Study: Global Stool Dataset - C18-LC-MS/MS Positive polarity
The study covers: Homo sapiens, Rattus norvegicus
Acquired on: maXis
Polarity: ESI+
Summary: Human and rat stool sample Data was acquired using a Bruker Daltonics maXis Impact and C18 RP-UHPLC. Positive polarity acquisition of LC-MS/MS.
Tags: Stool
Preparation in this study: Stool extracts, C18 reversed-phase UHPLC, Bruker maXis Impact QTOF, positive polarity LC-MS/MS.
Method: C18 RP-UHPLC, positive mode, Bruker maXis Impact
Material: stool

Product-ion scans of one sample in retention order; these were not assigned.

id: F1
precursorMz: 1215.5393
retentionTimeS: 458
x=287.137 y=8
x=299.139 y=57
x=300.143 y=9
x=301.140 y=6
x=357.277 y=3
x=454.337 y=2
x=463.171 y=3
x=475.171 y=100
x=476.174 y=26
x=477.173 y=8
x=585.271 y=3
x=586.271 y=3
x=761.303 y=9
x=762.306 y=4
x=763.303 y=3

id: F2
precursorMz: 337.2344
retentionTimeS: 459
x=105.077 y=10
x=107.087 y=16
x=133.059 y=12
x=138.098 y=13
x=154.933 y=10
x=156.996 y=10
x=160.054 y=11
x=184.976 y=11
x=185.130 y=10
x=188.142 y=11
x=197.057 y=13
x=197.141 y=11
x=217.041 y=12
x=222.878 y=10
x=225.166 y=16
x=233.079 y=11
x=237.022 y=13
x=250.043 y=11
x=250.118 y=10
x=261.011 y=10
x=262.065 y=10
x=263.131 y=10
x=268.811 y=13
x=276.041 y=12
x=286.014 y=10
x=291.061 y=12
x=306.189 y=11
x=337.233 y=100

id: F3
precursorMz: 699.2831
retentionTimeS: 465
x=131.909 y=2
x=137.026 y=4
x=137.050 y=2
x=183.934 y=2
x=209.132 y=1
x=209.186 y=2
x=265.163 y=2
x=299.138 y=2
x=307.139 y=1
x=308.127 y=1
x=313.969 y=2
x=319.190 y=2
x=413.268 y=2
x=447.240 y=2
x=454.859 y=2
x=486.915 y=1
x=503.242 y=5
x=504.241 y=2
x=521.338 y=1
x=561.284 y=1
x=562.078 y=2
x=562.256 y=27
x=563.262 y=26
x=564.264 y=9
x=605.284 y=2
x=620.294 y=2
x=626.254 y=2
x=699.284 y=100

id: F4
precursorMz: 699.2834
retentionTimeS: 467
x=67.894 y=2
x=137.026 y=5
x=138.029 y=2
x=165.091 y=2
x=220.044 y=2
x=231.171 y=2
x=266.314 y=2
x=273.186 y=2
x=285.225 y=2
x=307.179 y=2
x=311.141 y=2
x=315.230 y=2
x=331.183 y=2
x=502.227 y=2
x=503.241 y=6
x=504.242 y=2
x=521.355 y=2
x=562.258 y=29
x=563.263 y=23
x=564.262 y=9
x=565.268 y=4
x=602.286 y=2
x=620.299 y=2
x=639.135 y=2
x=645.361 y=2
x=669.498 y=2
x=697.465 y=2
x=699.282 y=100

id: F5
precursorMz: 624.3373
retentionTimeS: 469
x=137.059 y=21
x=161.059 y=5
x=163.074 y=7
x=175.110 y=3
x=177.090 y=33
x=178.095 y=4
x=191.106 y=14
x=203.069 y=3
x=233.080 y=3
x=277.070 y=3
x=312.252 y=18
x=324.252 y=4
x=331.952 y=3
x=355.262 y=4
x=373.272 y=24
x=374.276 y=7
x=393.970 y=4
x=415.970 y=3
x=430.297 y=3
x=448.304 y=25
x=449.307 y=6
x=450.306 y=3
x=455.987 y=4
x=475.990 y=3
x=477.987 y=7
x=540.005 y=13
x=558.016 y=6
x=622.029 y=100

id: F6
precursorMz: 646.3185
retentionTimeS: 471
x=147.118 y=8
x=149.137 y=9
x=150.080 y=9
x=155.072 y=8
x=163.151 y=8
x=173.136 y=8
x=238.156 y=9
x=270.074 y=8
x=272.057 y=8
x=276.091 y=9
x=297.109 y=8
x=299.142 y=9
x=304.123 y=10
x=315.228 y=9
x=323.258 y=8
x=365.090 y=11
x=373.267 y=10
x=376.183 y=8
x=451.216 y=9
x=470.287 y=100
x=471.289 y=39
x=471.358 y=9
x=472.284 y=11
x=488.215 y=13
x=490.378 y=9
x=638.146 y=8
x=644.004 y=10
x=646.316 y=28

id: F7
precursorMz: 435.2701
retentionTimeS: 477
x=109.097 y=11
x=111.049 y=10
x=118.091 y=11
x=119.087 y=15
x=129.070 y=11
x=138.049 y=10
x=147.117 y=15
x=151.110 y=11
x=159.119 y=21
x=160.125 y=12
x=163.152 y=14
x=185.135 y=23
x=213.160 y=15
x=224.129 y=11
x=228.104 y=11
x=229.090 y=11
x=240.123 y=12
x=265.147 y=12
x=268.202 y=11
x=295.340 y=10
x=308.164 y=14
x=332.928 y=12
x=333.235 y=18
x=334.243 y=11
x=358.242 y=18
x=375.120 y=12
x=392.349 y=11
x=435.272 y=100

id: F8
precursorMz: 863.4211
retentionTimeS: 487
x=133.085 y=12
x=146.094 y=8
x=190.118 y=7
x=233.060 y=6
x=267.089 y=6
x=271.136 y=6
x=274.103 y=6
x=299.138 y=9
x=305.246 y=6
x=309.082 y=6
x=337.240 y=7
x=355.217 y=6
x=355.262 y=7
x=359.172 y=7
x=369.173 y=6
x=373.285 y=6
x=399.269 y=6
x=440.680 y=6
x=459.258 y=6
x=467.214 y=7
x=490.703 y=6
x=507.748 y=6
x=523.200 y=7
x=544.337 y=6
x=568.189 y=6
x=643.831 y=7
x=647.822 y=6
x=863.425 y=100

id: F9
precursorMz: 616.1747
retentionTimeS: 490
x=102.068 y=10
x=126.019 y=12
x=149.130 y=14
x=151.071 y=14
x=165.089 y=12
x=173.134 y=10
x=196.137 y=11
x=217.206 y=10
x=243.145 y=13
x=255.205 y=16
x=299.128 y=13
x=332.191 y=11
x=337.235 y=15
x=357.277 y=35
x=358.280 y=14
x=366.192 y=10
x=374.027 y=10
x=411.197 y=15
x=413.238 y=11
x=427.190 y=11
x=447.222 y=10
x=448.222 y=11
x=449.253 y=25
x=465.291 y=14
x=555.169 y=12
x=557.163 y=41
x=613.310 y=10
x=616.174 y=100

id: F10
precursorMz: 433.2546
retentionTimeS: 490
x=107.087 y=22
x=119.083 y=19
x=125.018 y=14
x=135.080 y=27
x=147.117 y=36
x=149.132 y=24
x=161.127 y=22
x=165.086 y=20
x=175.146 y=36
x=177.129 y=13
x=212.039 y=14
x=225.178 y=14
x=270.907 y=13
x=298.124 y=15
x=321.163 y=14
x=331.223 y=26
x=332.225 y=17
x=337.233 y=18
x=355.218 y=21
x=357.277 y=17
x=375.249 y=31
x=395.227 y=25
x=396.238 y=18
x=413.236 y=30
x=414.248 y=16
x=416.288 y=14
x=431.247 y=42
x=433.251 y=100

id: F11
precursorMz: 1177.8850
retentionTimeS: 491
x=175.148 y=2
x=181.122 y=2
x=189.163 y=2
x=195.137 y=3
x=215.179 y=2
x=243.210 y=2
x=247.168 y=2
x=275.200 y=2
x=321.257 y=2
x=339.268 y=13
x=340.271 y=3
x=357.283 y=100
x=357.900 y=6
x=358.283 y=94
x=359.285 y=12
x=375.290 y=43
x=376.292 y=12
x=393.299 y=7
x=749.570 y=3
x=785.592 y=9
x=786.594 y=5

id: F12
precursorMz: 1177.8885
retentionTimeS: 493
x=135.116 y=2
x=161.132 y=2
x=175.148 y=4
x=181.122 y=3
x=189.163 y=3
x=195.137 y=4
x=201.164 y=2
x=215.179 y=4
x=221.153 y=2
x=229.195 y=3
x=243.210 y=4
x=247.169 y=3
x=275.200 y=4
x=321.257 y=3
x=339.268 y=21
x=340.271 y=5
x=357.284 y=100
x=357.901 y=13
x=358.284 y=100
x=359.285 y=18
x=375.290 y=55
x=376.293 y=16
x=393.300 y=11
x=394.303 y=2
x=749.570 y=4
x=785.593 y=12
x=786.596 y=5

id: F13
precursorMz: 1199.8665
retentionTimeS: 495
x=357.278 y=12
x=358.281 y=3
x=415.282 y=100
x=416.285 y=25
x=417.287 y=3
x=433.292 y=13
x=434.295 y=4
x=807.572 y=4

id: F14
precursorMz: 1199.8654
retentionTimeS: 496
x=357.278 y=11
x=358.280 y=3
x=415.282 y=100
x=416.284 y=24
x=417.287 y=3
x=433.292 y=16
x=434.294 y=3
x=807.575 y=3

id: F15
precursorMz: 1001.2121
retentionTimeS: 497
x=133.085 y=4
x=177.111 y=2
x=355.264 y=2
x=357.278 y=100
x=358.282 y=31
x=359.283 y=4
x=375.289 y=2
x=397.306 y=3
x=413.236 y=3
x=415.280 y=35
x=416.284 y=9
x=431.246 y=3
x=433.292 y=7
x=449.256 y=11
x=450.257 y=7
x=572.395 y=2
x=611.426 y=2
x=769.505 y=4
x=787.516 y=11
x=788.519 y=4
x=805.526 y=19
x=806.529 y=8
x=807.532 y=3
x=823.535 y=7
x=824.537 y=3
x=841.547 y=6
x=842.549 y=5

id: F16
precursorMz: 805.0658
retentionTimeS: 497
x=163.149 y=3
x=175.148 y=2
x=195.137 y=3
x=201.162 y=2
x=215.178 y=2
x=221.155 y=2
x=247.169 y=4
x=275.200 y=3
x=321.256 y=2
x=339.265 y=4
x=355.263 y=5
x=356.265 y=3
x=357.278 y=84
x=358.281 y=27
x=359.283 y=5
x=413.231 y=3
x=415.281 y=100
x=416.283 y=18
x=417.288 y=3
x=431.245 y=11
x=432.247 y=4
x=433.292 y=14
x=434.295 y=4
x=449.256 y=28
x=450.259 y=9
x=467.266 y=4
x=787.512 y=4
x=788.524 y=3

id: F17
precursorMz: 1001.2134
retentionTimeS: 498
x=133.088 y=4
x=146.093 y=4
x=175.146 y=3
x=189.161 y=3
x=339.268 y=5
x=357.278 y=100
x=358.282 y=25
x=359.287 y=4
x=375.290 y=2
x=415.281 y=34
x=416.284 y=11
x=431.246 y=5
x=433.289 y=8
x=449.257 y=12
x=450.260 y=5
x=467.267 y=3
x=557.346 y=3
x=769.511 y=3
x=787.516 y=10
x=788.517 y=6
x=789.525 y=3
x=805.528 y=14
x=806.527 y=8
x=807.539 y=3
x=823.535 y=5
x=824.539 y=3
x=841.545 y=6
x=842.552 y=4

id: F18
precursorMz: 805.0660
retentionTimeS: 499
x=161.131 y=2
x=215.178 y=3
x=243.203 y=3
x=247.165 y=2
x=275.198 y=2
x=321.257 y=2
x=339.265 y=3
x=355.264 y=3
x=357.278 y=58
x=358.281 y=17
x=359.283 y=4
x=413.233 y=2
x=415.280 y=100
x=416.284 y=12
x=431.245 y=10
x=432.243 y=3
x=433.292 y=18
x=434.295 y=4
x=449.255 y=15
x=450.259 y=4
x=467.268 y=2
x=787.515 y=4
x=788.521 y=3

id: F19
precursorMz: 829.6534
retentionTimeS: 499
x=107.085 y=4
x=135.114 y=6
x=149.134 y=6
x=161.133 y=7
x=175.147 y=9
x=189.164 y=5
x=201.162 y=5
x=203.177 y=5
x=215.177 y=6
x=243.211 y=7
x=247.168 y=4
x=257.225 y=13
x=291.230 y=5
x=319.260 y=4
x=357.279 y=55
x=358.280 y=17
x=365.316 y=9
x=366.316 y=8
x=375.289 y=5
x=383.331 y=52
x=384.335 y=14
x=385.333 y=9
x=401.340 y=100
x=402.343 y=34
x=403.342 y=6
x=415.273 y=5
x=419.350 y=17
x=440.201 y=8

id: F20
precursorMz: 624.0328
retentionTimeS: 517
x=165.091 y=3
x=331.953 y=2
x=351.959 y=3
x=393.969 y=4
x=413.978 y=4
x=415.972 y=2
x=455.986 y=5
x=475.995 y=3
x=477.986 y=8
x=478.988 y=2
x=540.004 y=14
x=558.017 y=6
x=622.029 y=100
x=624.033 y=4

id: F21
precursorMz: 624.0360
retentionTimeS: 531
x=393.971 y=4
x=413.980 y=2
x=415.968 y=2
x=455.989 y=3
x=475.994 y=4
x=477.986 y=7
x=540.006 y=13
x=541.008 y=3
x=558.016 y=4
x=622.029 y=100
x=624.033 y=3

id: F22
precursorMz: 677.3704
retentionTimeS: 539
x=126.047 y=7
x=131.084 y=7
x=135.004 y=8
x=139.032 y=6
x=155.131 y=6
x=168.107 y=10
x=188.983 y=7
x=231.105 y=8
x=239.235 y=7
x=247.998 y=7
x=295.221 y=11
x=307.185 y=6
x=319.222 y=7
x=332.262 y=7
x=337.208 y=7
x=343.151 y=7
x=349.234 y=100
x=350.172 y=10
x=350.236 y=26
x=351.240 y=9
x=352.229 y=7
x=498.338 y=9
x=501.315 y=15
x=501.390 y=11
x=503.339 y=6
x=533.738 y=7
x=657.410 y=7
x=677.374 y=24

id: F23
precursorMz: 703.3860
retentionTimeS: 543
x=133.085 y=5
x=147.083 y=5
x=155.107 y=5
x=165.098 y=5
x=192.185 y=6
x=205.190 y=5
x=222.084 y=5
x=263.151 y=5
x=270.195 y=5
x=310.118 y=5
x=310.244 y=6
x=319.225 y=6
x=352.220 y=5
x=360.189 y=14
x=365.103 y=6
x=375.246 y=5
x=410.734 y=5
x=427.104 y=5
x=452.721 y=5
x=467.401 y=6
x=470.210 y=6
x=541.331 y=8
x=542.332 y=6
x=543.337 y=9
x=643.631 y=7
x=684.414 y=6
x=701.375 y=6
x=703.388 y=100

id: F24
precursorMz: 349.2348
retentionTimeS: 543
x=93.068 y=11
x=98.976 y=13
x=100.973 y=11
x=133.101 y=10
x=134.022 y=12
x=135.080 y=11
x=136.050 y=10
x=146.012 y=10
x=151.093 y=10
x=161.132 y=10
x=186.021 y=11
x=189.005 y=12
x=189.095 y=11
x=190.983 y=11
x=200.054 y=10
x=203.079 y=10
x=209.057 y=13
x=219.052 y=10
x=241.059 y=14
x=245.192 y=9
x=247.122 y=13
x=253.893 y=10
x=262.117 y=11
x=301.101 y=11
x=311.195 y=11
x=318.182 y=9
x=327.165 y=11
x=349.233 y=100

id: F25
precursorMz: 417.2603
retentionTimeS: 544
x=98.977 y=9
x=107.085 y=10
x=109.857 y=9
x=116.063 y=10
x=119.117 y=11
x=133.062 y=9
x=149.929 y=11
x=150.946 y=9
x=185.133 y=10
x=189.122 y=9
x=190.995 y=9
x=199.052 y=11
x=200.153 y=10
x=215.178 y=12
x=217.071 y=10
x=223.015 y=9
x=234.188 y=11
x=270.123 y=9
x=283.088 y=9
x=287.196 y=16
x=315.228 y=19
x=318.136 y=10
x=321.154 y=14
x=333.273 y=17
x=340.215 y=9
x=344.315 y=10
x=358.240 y=13
x=417.259 y=100

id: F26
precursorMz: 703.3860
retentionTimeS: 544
x=110.103 y=10
x=127.037 y=10
x=137.092 y=9
x=154.985 y=11
x=164.157 y=11
x=240.083 y=10
x=245.039 y=10
x=281.126 y=12
x=321.148 y=12
x=323.128 y=10
x=347.179 y=11
x=349.235 y=22
x=350.216 y=11
x=360.124 y=14
x=374.102 y=13
x=374.131 y=13
x=377.262 y=13
x=379.239 y=11
x=405.153 y=11
x=411.209 y=13
x=430.158 y=12
x=460.707 y=11
x=473.202 y=10
x=493.261 y=10
x=539.771 y=10
x=540.307 y=10
x=577.281 y=15
x=703.386 y=100

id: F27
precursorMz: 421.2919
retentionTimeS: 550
x=112.989 y=12
x=137.044 y=12
x=139.020 y=13
x=143.054 y=17
x=147.122 y=15
x=149.023 y=12
x=156.064 y=12
x=157.024 y=11
x=166.093 y=15
x=169.870 y=16
x=176.105 y=13
x=183.120 y=13
x=195.959 y=14
x=214.950 y=15
x=234.170 y=13
x=237.160 y=12
x=307.233 y=13
x=311.186 y=12
x=327.180 y=16
x=336.183 y=12
x=337.193 y=12
x=338.230 y=11
x=361.258 y=13
x=368.146 y=12
x=373.232 y=12
x=404.102 y=12
x=419.277 y=32
x=421.293 y=100

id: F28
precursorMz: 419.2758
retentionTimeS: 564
x=91.051 y=7
x=107.083 y=6
x=121.099 y=6
x=135.018 y=7
x=146.951 y=6
x=181.120 y=6
x=184.104 y=6
x=196.129 y=6
x=199.164 y=6
x=205.014 y=6
x=213.199 y=6
x=271.091 y=6
x=300.001 y=7
x=303.115 y=6
x=312.861 y=9
x=313.209 y=8
x=317.241 y=11
x=330.969 y=6
x=335.187 y=7
x=340.857 y=6
x=349.193 y=6
x=354.009 y=7
x=365.230 y=6
x=374.143 y=7
x=375.663 y=6
x=380.196 y=6
x=417.270 y=6
x=419.277 y=100

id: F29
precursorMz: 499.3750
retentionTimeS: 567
x=98.973 y=8
x=101.071 y=12
x=125.000 y=8
x=135.117 y=10
x=151.076 y=8
x=155.035 y=9
x=175.088 y=10
x=191.142 y=8
x=194.088 y=8
x=214.894 y=9
x=246.055 y=11
x=248.067 y=9
x=265.186 y=10
x=287.115 y=10
x=305.240 y=9
x=329.164 y=9
x=337.202 y=10
x=355.262 y=10
x=359.231 y=17
x=372.050 y=9
x=375.219 y=8
x=376.224 y=8
x=396.201 y=14
x=409.162 y=10
x=432.850 y=9
x=469.363 y=19
x=497.358 y=18
x=499.374 y=100

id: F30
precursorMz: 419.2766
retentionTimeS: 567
x=97.069 y=4
x=117.996 y=5
x=122.066 y=3
x=125.024 y=5
x=133.103 y=4
x=141.069 y=3
x=147.119 y=3
x=149.019 y=5
x=149.135 y=3
x=151.149 y=3
x=159.099 y=3
x=167.069 y=3
x=175.148 y=5
x=183.115 y=3
x=187.987 y=3
x=188.030 y=3
x=201.051 y=3
x=239.108 y=3
x=276.068 y=3
x=312.935 y=3
x=317.244 y=9
x=318.242 y=4
x=335.199 y=5
x=344.164 y=3
x=360.261 y=5
x=363.258 y=3
x=373.155 y=3
x=419.275 y=100

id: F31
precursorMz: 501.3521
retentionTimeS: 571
x=121.082 y=10
x=121.141 y=12
x=135.078 y=11
x=140.991 y=10
x=143.090 y=11
x=151.071 y=11
x=154.009 y=11
x=159.013 y=12
x=192.971 y=10
x=194.089 y=13
x=201.999 y=12
x=203.142 y=10
x=205.036 y=12
x=207.210 y=10
x=238.933 y=11
x=256.223 y=13
x=269.114 y=11
x=270.986 y=10
x=299.131 y=10
x=326.308 y=16
x=327.180 y=10
x=355.200 y=11
x=365.671 y=10
x=392.708 y=12
x=448.354 y=12
x=476.303 y=11
x=499.370 y=58
x=501.351 y=100

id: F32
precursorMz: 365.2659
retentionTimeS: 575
x=97.111 y=12
x=108.053 y=11
x=121.099 y=15
x=122.064 y=11
x=123.116 y=13
x=127.093 y=18
x=153.039 y=12
x=155.986 y=11
x=161.134 y=11
x=163.154 y=11
x=164.073 y=11
x=187.145 y=12
x=188.958 y=15
x=190.047 y=12
x=199.150 y=12
x=202.129 y=14
x=239.135 y=14
x=243.948 y=12
x=263.241 y=15
x=269.075 y=16
x=311.242 y=12
x=319.239 y=12
x=323.144 y=11
x=323.229 y=22
x=325.212 y=11
x=340.218 y=11
x=363.250 y=20
x=365.266 y=100

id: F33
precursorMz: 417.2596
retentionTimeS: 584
x=118.991 y=7
x=121.067 y=7
x=130.979 y=7
x=137.065 y=7
x=149.023 y=7
x=153.130 y=8
x=161.127 y=7
x=164.146 y=7
x=167.034 y=7
x=170.103 y=7
x=177.091 y=11
x=179.106 y=8
x=193.114 y=8
x=204.982 y=7
x=205.121 y=7
x=239.191 y=9
x=256.859 y=10
x=282.015 y=7
x=283.941 y=7
x=288.173 y=6
x=313.210 y=7
x=315.225 y=13
x=316.233 y=10
x=337.251 y=7
x=339.224 y=14
x=357.234 y=20
x=362.205 y=7
x=417.262 y=100

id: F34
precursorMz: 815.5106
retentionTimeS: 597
x=109.102 y=8
x=117.067 y=7
x=121.062 y=6
x=134.091 y=7
x=140.067 y=8
x=149.023 y=8
x=199.214 y=8
x=207.062 y=9
x=285.222 y=7
x=288.147 y=6
x=292.835 y=7
x=309.282 y=9
x=310.062 y=6
x=333.121 y=6
x=349.153 y=8
x=365.276 y=6
x=397.865 y=6
x=482.413 y=7
x=487.271 y=7
x=498.586 y=8
x=501.240 y=6
x=526.005 y=7
x=536.189 y=7
x=555.254 y=6
x=585.241 y=7
x=591.243 y=6
x=770.366 y=7
x=815.512 y=100

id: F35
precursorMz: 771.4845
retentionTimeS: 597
x=102.066 y=6
x=128.077 y=6
x=159.110 y=5
x=166.093 y=6
x=172.092 y=6
x=200.195 y=7
x=226.980 y=5
x=235.059 y=6
x=279.241 y=5
x=291.225 y=5
x=311.162 y=5
x=315.186 y=5
x=331.174 y=6
x=373.924 y=13
x=383.155 y=6
x=399.011 y=7
x=403.128 y=5
x=409.176 y=7
x=431.094 y=6
x=431.742 y=5
x=439.651 y=5
x=458.329 y=6
x=463.086 y=5
x=463.651 y=5
x=475.158 y=5
x=551.172 y=6
x=665.114 y=6
x=771.486 y=100

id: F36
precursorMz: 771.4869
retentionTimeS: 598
x=107.085 y=6
x=113.061 y=6
x=168.107 y=7
x=177.111 y=6
x=255.161 y=6
x=293.058 y=6
x=295.132 y=6
x=300.291 y=6
x=301.140 y=9
x=304.279 y=7
x=318.274 y=7
x=338.146 y=7
x=359.389 y=7
x=360.188 y=8
x=385.087 y=7
x=420.255 y=6
x=440.956 y=7
x=443.657 y=6
x=527.219 y=9
x=542.591 y=7
x=550.253 y=6
x=576.436 y=7
x=582.115 y=7
x=624.263 y=6
x=628.442 y=8
x=640.770 y=7
x=652.278 y=7
x=771.485 y=100

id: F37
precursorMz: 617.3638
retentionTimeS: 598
x=126.024 y=10
x=142.019 y=12
x=147.902 y=10
x=167.070 y=30
x=199.022 y=40
x=222.997 y=11
x=225.050 y=10
x=271.100 y=12
x=293.251 y=13
x=301.140 y=21
x=302.145 y=11
x=309.957 y=12
x=328.112 y=11
x=335.125 y=27
x=335.160 y=17
x=341.203 y=10
x=343.014 y=11
x=361.011 y=11
x=393.964 y=16
x=413.232 y=12
x=413.975 y=11
x=441.333 y=100
x=442.334 y=40
x=443.339 y=16
x=474.110 y=10
x=526.286 y=12
x=540.005 y=14
x=617.369 y=19

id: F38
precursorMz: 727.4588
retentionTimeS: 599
x=133.086 y=6
x=158.089 y=7
x=200.020 y=5
x=222.095 y=6
x=260.122 y=6
x=261.111 y=5
x=277.215 y=6
x=302.136 y=6
x=311.165 y=6
x=312.953 y=5
x=315.207 y=5
x=337.120 y=5
x=343.143 y=7
x=357.263 y=5
x=361.041 y=6
x=387.189 y=5
x=395.280 y=5
x=424.213 y=6
x=466.068 y=7
x=530.812 y=6
x=547.320 y=5
x=557.659 y=7
x=587.070 y=5
x=591.330 y=5
x=598.194 y=6
x=680.332 y=5
x=708.406 y=5
x=727.462 y=100

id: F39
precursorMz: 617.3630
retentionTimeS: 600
x=123.085 y=11
x=149.135 y=10
x=177.169 y=10
x=189.040 y=10
x=199.023 y=17
x=257.089 y=10
x=291.242 y=12
x=299.137 y=15
x=301.143 y=14
x=309.285 y=10
x=335.122 y=31
x=336.129 y=24
x=337.198 y=13
x=338.099 y=12
x=340.189 y=12
x=341.204 y=13
x=355.188 y=10
x=393.967 y=18
x=400.247 y=10
x=422.299 y=10
x=441.333 y=100
x=442.342 y=20
x=477.991 y=24
x=503.177 y=12
x=531.224 y=10
x=540.003 y=29
x=597.664 y=10
x=617.362 y=10

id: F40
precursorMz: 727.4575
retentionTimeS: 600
x=121.071 y=7
x=177.127 y=8
x=202.112 y=7
x=277.106 y=7
x=280.240 y=9
x=283.064 y=7
x=286.109 y=6
x=303.160 y=6
x=325.094 y=6
x=327.230 y=7
x=369.165 y=6
x=393.200 y=7
x=409.023 y=8
x=419.347 y=7
x=427.166 y=6
x=431.177 y=7
x=455.245 y=7
x=457.002 y=7
x=475.220 y=7
x=482.378 y=7
x=507.279 y=6
x=523.342 y=6
x=528.219 y=6
x=528.301 y=7
x=565.696 y=6
x=575.286 y=6
x=661.059 y=7
x=727.460 y=100

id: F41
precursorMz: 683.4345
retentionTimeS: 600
x=66.059 y=7
x=102.056 y=7
x=126.026 y=7
x=185.168 y=7
x=191.104 y=7
x=201.166 y=7
x=222.066 y=7
x=277.090 y=7
x=297.069 y=8
x=301.139 y=8
x=307.269 y=7
x=312.893 y=7
x=337.099 y=8
x=338.201 y=7
x=341.242 y=7
x=343.228 y=8
x=346.136 y=7
x=350.063 y=7
x=390.654 y=7
x=413.211 y=7
x=463.814 y=7
x=506.357 y=7
x=554.242 y=10
x=576.727 y=9
x=646.468 y=8
x=673.418 y=7
x=681.447 y=8
x=683.433 y=100

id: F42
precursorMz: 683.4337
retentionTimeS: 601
x=54.085 y=10
x=120.087 y=8
x=124.077 y=8
x=132.105 y=8
x=152.059 y=9
x=167.033 y=7
x=177.087 y=9
x=185.017 y=7
x=195.000 y=8
x=234.967 y=8
x=287.162 y=11
x=302.966 y=8
x=305.094 y=7
x=311.253 y=9
x=339.229 y=8
x=343.308 y=7
x=352.063 y=9
x=357.240 y=10
x=383.158 y=7
x=487.034 y=10
x=519.375 y=8
x=546.321 y=8
x=550.285 y=8
x=553.278 y=7
x=607.701 y=8
x=642.385 y=9
x=652.988 y=9
x=683.431 y=100

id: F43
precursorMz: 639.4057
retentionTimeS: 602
x=105.066 y=14
x=141.017 y=9
x=165.096 y=8
x=173.134 y=8
x=201.166 y=7
x=202.162 y=7
x=205.192 y=12
x=245.154 y=8
x=271.087 y=8
x=279.058 y=7
x=297.066 y=8
x=301.140 y=11
x=301.176 y=7
x=327.223 y=8
x=345.182 y=11
x=347.227 y=7
x=348.903 y=9
x=361.246 y=8
x=361.789 y=7
x=365.266 y=43
x=390.284 y=9
x=460.075 y=8
x=467.343 y=7
x=511.581 y=8
x=514.390 y=7
x=580.758 y=7
x=593.129 y=12
x=639.406 y=100

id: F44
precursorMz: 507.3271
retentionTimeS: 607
x=105.040 y=6
x=109.101 y=6
x=132.098 y=5
x=132.954 y=5
x=134.098 y=5
x=140.066 y=14
x=147.081 y=5
x=170.090 y=7
x=175.030 y=6
x=177.119 y=6
x=206.933 y=7
x=221.042 y=6
x=250.021 y=6
x=261.085 y=8
x=264.908 y=5
x=273.120 y=6
x=273.995 y=6
x=302.133 y=5
x=318.193 y=6
x=373.255 y=5
x=384.081 y=5
x=399.718 y=7
x=417.253 y=5
x=421.219 y=5
x=423.223 y=5
x=450.014 y=6
x=463.159 y=5
x=507.327 y=100

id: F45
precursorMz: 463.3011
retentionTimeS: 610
x=120.078 y=9
x=131.086 y=13
x=132.977 y=9
x=135.043 y=10
x=153.051 y=8
x=168.071 y=16
x=184.047 y=9
x=185.128 y=9
x=207.104 y=9
x=209.063 y=8
x=211.088 y=9
x=238.042 y=9
x=239.984 y=9
x=248.906 y=11
x=257.159 y=9
x=261.110 y=8
x=265.142 y=10
x=283.201 y=8
x=304.234 y=8
x=313.097 y=9
x=321.192 y=9
x=337.276 y=9
x=339.232 y=9
x=346.235 y=8
x=381.122 y=10
x=411.818 y=9
x=428.288 y=9
x=463.301 y=100

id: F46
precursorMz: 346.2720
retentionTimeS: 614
x=95.083 y=11
x=107.992 y=9
x=109.100 y=10
x=112.011 y=12
x=123.096 y=12
x=126.988 y=12
x=144.071 y=9
x=148.100 y=16
x=161.130 y=9
x=171.118 y=11
x=187.107 y=9
x=188.139 y=11
x=193.032 y=11
x=200.136 y=10
x=202.092 y=10
x=210.024 y=10
x=256.121 y=14
x=284.256 y=12
x=294.228 y=12
x=295.228 y=12
x=296.178 y=10
x=301.163 y=9
x=304.192 y=9
x=318.193 y=9
x=332.218 y=17
x=333.121 y=10
x=337.376 y=10
x=346.270 y=100

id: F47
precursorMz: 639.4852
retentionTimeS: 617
x=121.106 y=6
x=132.103 y=5
x=141.022 y=5
x=313.212 y=8
x=315.235 y=5
x=319.220 y=9
x=321.210 y=25
x=322.242 y=6
x=323.258 y=6
x=324.263 y=11
x=337.273 y=15
x=339.221 y=86
x=340.227 y=13
x=345.237 y=6
x=346.273 y=10
x=351.124 y=5
x=355.213 y=5
x=357.231 y=100
x=357.305 y=7
x=358.234 y=22
x=359.232 y=7
x=361.226 y=9
x=375.240 y=53
x=376.246 y=13
x=450.398 y=6
x=526.293 y=6
x=551.238 y=5
x=639.486 y=39

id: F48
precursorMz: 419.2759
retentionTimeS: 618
x=102.964 y=11
x=110.067 y=13
x=137.061 y=87
x=138.058 y=12
x=139.070 y=11
x=142.997 y=11
x=151.073 y=13
x=155.067 y=13
x=163.030 y=15
x=164.119 y=11
x=174.069 y=13
x=177.091 y=19
x=191.113 y=11
x=207.124 y=11
x=210.047 y=11
x=213.167 y=13
x=287.004 y=11
x=293.142 y=14
x=301.674 y=11
x=318.253 y=14
x=321.207 y=24
x=339.222 y=29
x=340.224 y=18
x=341.245 y=15
x=357.232 y=15
x=358.237 y=19
x=402.078 y=11
x=419.275 y=100

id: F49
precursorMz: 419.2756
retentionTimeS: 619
x=111.083 y=11
x=137.059 y=100
x=138.061 y=13
x=151.075 y=22
x=151.154 y=12
x=152.077 y=16
x=155.011 y=10
x=158.970 y=10
x=177.089 y=18
x=180.110 y=11
x=189.087 y=14
x=191.106 y=14
x=207.102 y=13
x=217.123 y=11
x=247.079 y=11
x=255.143 y=11
x=297.144 y=10
x=321.207 y=17
x=321.281 y=11
x=337.215 y=11
x=339.218 y=29
x=340.220 y=16
x=357.228 y=38
x=358.240 y=17
x=375.241 y=13
x=383.236 y=10
x=417.298 y=12
x=419.276 y=83

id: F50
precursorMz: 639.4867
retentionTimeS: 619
x=133.084 y=12
x=165.088 y=23
x=245.049 y=8
x=259.136 y=8
x=290.971 y=9
x=309.275 y=12
x=311.250 y=8
x=313.209 y=16
x=321.212 y=28
x=323.252 y=15
x=327.221 y=12
x=329.171 y=9
x=337.270 y=13
x=339.219 y=88
x=340.224 y=21
x=343.222 y=9
x=346.267 y=14
x=351.250 y=10
x=357.230 y=100
x=358.231 y=25
x=371.226 y=9
x=375.240 y=25
x=417.375 y=9
x=497.353 y=8
x=592.002 y=9
x=620.415 y=8
x=636.440 y=9
x=639.485 y=19

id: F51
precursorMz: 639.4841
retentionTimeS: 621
x=97.104 y=8
x=165.089 y=14
x=185.066 y=8
x=207.135 y=8
x=263.044 y=8
x=300.980 y=8
x=301.136 y=9
x=321.209 y=21
x=323.257 y=17
x=337.270 y=13
x=338.288 y=8
x=339.220 y=87
x=340.226 y=14
x=341.198 y=8
x=341.227 y=13
x=345.289 y=11
x=347.279 y=10
x=355.180 y=8
x=355.210 y=14
x=355.814 y=8
x=357.231 y=100
x=358.235 y=24
x=375.238 y=49
x=376.242 y=8
x=458.142 y=9
x=508.923 y=9
x=637.473 y=11
x=639.482 y=37
